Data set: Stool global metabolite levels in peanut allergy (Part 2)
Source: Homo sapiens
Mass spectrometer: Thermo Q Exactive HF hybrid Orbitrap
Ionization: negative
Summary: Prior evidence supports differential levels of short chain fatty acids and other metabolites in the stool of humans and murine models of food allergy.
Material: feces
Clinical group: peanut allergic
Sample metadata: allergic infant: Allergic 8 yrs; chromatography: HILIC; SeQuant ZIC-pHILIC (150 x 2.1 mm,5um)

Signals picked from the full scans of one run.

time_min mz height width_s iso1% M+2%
15.52 122.967 1.1e5 31 - -
15.56 261.007 5.3e4 14 - -
15.56 248.041 5.1e4 14 - -
15.61 91.039 7.1e4 18 - -
15.61 92.021 6.1e4 168 - -
15.61 89.008 5.3e4 17 - -
15.76 101.060 1.7e5 308 - -
15.76 129.055 5.5e4 54 - -
15.78 89.038 4.5e4 13 - -
15.80 117.018 6.1e4 34 - -
15.80 105.935 4.5e4 18 - -
15.91 115.076 9.7e4 21 - -
15.95 93.000 4.3e4 9 - -
16.01 91.039 6.9e4 41 - -
16.03 134.960 4.7e4 16 - -
16.12 105.935 4.5e4 13 - -
16.14 89.008 4.2e4 6 - -
16.16 295.049 1.9e5 14 9 4
16.16 122.967 1.4e5 30 - -
16.18 101.023 6.1e4 46 - -
16.27 93.000 4.9e4 74 - -
16.35 281.108 1.6e5 50 - -
16.35 197.009 7.6e4 17 8 -
16.35 89.008 5.2e4 17 - -
16.40 122.967 1.4e5 15 - -
16.40 263.097 6.7e4 45 10 -
16.40 361.093 5.9e4 24 22 -
16.40 171.139 4.5e4 92 - -
16.46 114.055 5.3e4 53 4 -
16.46 89.038 5.2e4 9 - -
16.46 117.018 4.9e4 26 - -
16.52 122.967 1.4e5 16 - -
16.56 117.018 4.2e4 11 - -
16.63 101.023 6.2e4 73 - -
16.74 74.993 5.9e4 126 - -
16.78 91.039 6.7e4 66 - -
16.78 87.008 6.0e4 57 - -
16.78 89.039 4.6e4 20 - -
16.81 122.967 1.5e5 5 - -
16.83 105.935 4.4e4 59 - -
16.87 89.008 5.5e4 9 - -
16.87 80.011 4.9e4 16 - -
17.05 89.039 4.8e4 4 - -
17.05 117.018 4.4e4 18 - -
17.09 96.976 4.4e4 33 - -
17.15 114.055 5.3e4 14 - -
17.17 158.944 7.5e4 238 - -
17.21 89.008 5.1e4 14 - -
17.27 74.993 5.7e4 48 - -
17.27 89.039 5.5e4 13 - -
17.34 89.038 4.6e4 5 - -
17.36 209.009 9.1e4 13 8 -
17.36 78.958 8.1e4 21 - -
17.36 114.055 5.7e4 33 - -
17.38 122.967 1.9e5 43 - -
17.38 268.923 1.2e5 13 - -
17.40 143.107 1.7e5 348 - -
17.40 235.953 6.1e4 443 - -
17.40 134.960 6.0e4 92 - -
17.40 290.905 4.9e4 14 - -
17.42 121.029 1.5e5 137 - -
17.42 115.076 1.4e5 95 - -
17.42 89.008 5.7e4 12 - -
17.44 111.019 6.0e4 93 - -
17.47 198.988 8.0e4 14 9 -
17.49 94.992 4.2e4 15 - -
17.51 129.055 5.5e4 47 - -
17.53 117.019 5.2e4 35 - -
17.57 89.038 5.8e4 5 - -
17.59 129.055 5.9e4 29 - -
17.61 171.138 5.1e4 62 - -
17.65 134.960 5.8e4 31 - -
17.65 114.055 4.3e4 25 - -
17.67 91.039 5.9e4 9 - -
17.67 76.969 4.7e4 164 - -
17.71 89.038 5.6e4 18 - -
17.76 105.935 4.3e4 19 - -
17.82 101.023 6.3e4 16 - -
17.82 96.976 4.3e4 40 - -
17.88 122.967 1.6e5 33 - -
17.91 111.019 5.1e4 11 - -
17.93 117.019 4.5e4 34 - -
17.95 116.928 1.3e5 62 - -
17.95 91.039 6.2e4 8 - -
17.99 89.008 5.7e4 36 - -
18.06 74.993 5.9e4 54 - -
18.12 143.107 1.2e5 20 8 -
18.19 101.023 5.7e4 64 - -
18.25 122.967 1.7e5 33 - -
18.30 117.018 5.2e4 15 - -
18.32 89.039 5.9e4 28 - -
18.32 89.008 5.1e4 11 - -
18.34 89.038 5.3e4 11 - -
18.34 111.019 5.0e4 40 - -
18.38 87.008 6.5e4 99 - -
18.42 129.055 5.0e4 37 12 -
18.44 224.915 5.7e4 225 - -
18.44 89.008 4.7e4 4 - -
18.44 334.896 4.2e4 81 - -
18.55 116.928 1.6e5 42 - -
18.59 117.019 4.2e4 9 - -
18.62 194.905 6.7e4 97 - -
18.64 89.008 5.9e4 10 - -
18.68 96.959 4.9e4 32 - -
18.70 89.009 5.4e4 8 - -
18.72 188.939 2.6e5 207 - -
18.72 122.967 1.8e5 6 - -
18.72 228.932 1.4e5 186 - -
18.72 222.915 8.6e4 172 - -
18.72 129.055 5.4e4 27 5 -
18.72 111.019 4.7e4 19 - -
18.74 294.904 6.3e4 89 - -
18.74 94.992 5.5e4 63 - -
18.76 112.936 6.0e4 11 - -
18.79 96.959 5.0e4 33 - -
18.81 89.038 5.6e4 27 - -
18.98 122.967 1.8e5 29 - -
19.04 129.055 6.2e4 27 - -
19.04 111.019 4.8e4 17 - -
19.07 101.023 6.2e4 28 - -
19.09 172.957 1.5e5 422 - -
19.09 89.008 6.3e4 13 - -
19.09 94.963 4.2e4 8 - -
19.15 101.023 4.6e4 9 - -
19.17 357.027 5.3e4 39 - -
19.17 128.035 4.6e4 47 - -
19.19 157.123 1.4e5 43 - -
19.19 91.039 7.3e4 74 - -
19.19 89.038 6.7e4 14 - -
19.19 80.011 6.1e4 210 - -
19.19 117.018 5.0e4 48 - -
19.19 114.055 4.5e4 27 - -
19.21 171.138 5.1e4 68 - -
19.25 230.075 1.2e5 29 8 -
19.25 251.062 1.0e5 27 - -
19.25 89.008 6.7e4 28 - -
19.25 219.066 6.6e4 28 6 -
19.25 265.057 6.3e4 27 - -
19.25 174.985 4.5e4 123 - -
19.32 229.080 2.6e5 25 - -
19.32 153.112 1.5e5 16 - -
19.34 185.090 2.3e5 24 - -
19.36 96.976 5.3e4 27 - -
19.36 105.935 4.7e4 33 - -
19.36 96.959 4.5e4 25 - -
19.38 313.186 1.2e5 24 14 -
19.38 291.055 7.4e4 28 - -
19.38 319.063 5.5e4 21 - -
19.38 111.019 5.3e4 32 - -
19.40 145.129 8.7e4 10 - -
19.40 89.009 4.7e4 8 - -
19.46 128.034 4.3e4 17 - -
19.48 122.967 1.1e5 13 - -
19.53 157.123 1.6e5 47 8 -
19.53 121.029 1.5e5 183 - -
19.53 91.039 7.0e4 43 - -
19.53 76.969 4.7e4 38 - -
19.53 114.055 4.4e4 25 - -
19.55 93.000 7.2e4 198 - -
19.55 94.992 6.8e4 53 - -
19.57 101.023 4.9e4 17 - -
19.57 89.038 4.2e4 15 - -
19.59 105.935 4.3e4 23 - -
19.63 93.018 4.2e4 22 - -
19.68 122.967 1.5e5 29 - -
19.68 134.960 7.2e4 130 - -
19.68 129.055 6.1e4 125 - -
19.68 96.959 5.1e4 18 - -
19.70 89.008 6.3e4 11 - -
19.74 87.008 6.4e4 133 - -
19.74 101.023 4.8e4 46 - -
19.80 89.038 5.6e4 9 - -
19.84 122.967 1.7e5 31 - -
19.91 94.992 7.8e4 14 - -
19.93 117.019 4.3e4 31 - -
19.97 93.018 4.5e4 15 - -
19.99 95.979 8.0e4 560 - -
19.99 91.039 5.8e4 14 - -
20.02 111.019 6.1e4 103 - -
20.04 89.039 6.6e4 61 - -
20.04 158.943 6.1e4 226 - -
20.06 94.992 8.4e4 24 - -
20.06 89.038 5.9e4 6 - -
20.06 96.959 5.2e4 29 - -
20.19 74.993 6.6e4 87 - -
20.19 76.969 4.3e4 18 - -
20.23 89.038 4.5e4 5 - -
20.27 105.935 4.2e4 58 - -
20.33 145.098 8.8e4 36 - -
20.38 117.019 4.4e4 105 - -
20.40 89.008 6.3e4 9 - -
20.44 91.039 6.4e4 33 - -
20.46 94.992 9.3e4 14 - -
20.51 89.008 6.4e4 17 - -
20.55 122.967 1.6e5 18 - -
20.61 80.011 4.7e4 43 - -
20.64 89.008 5.2e4 21 - -
20.66 89.038 6.3e4 18 - -
20.72 116.928 7.9e4 25 - -
20.74 134.960 7.7e4 72 - -
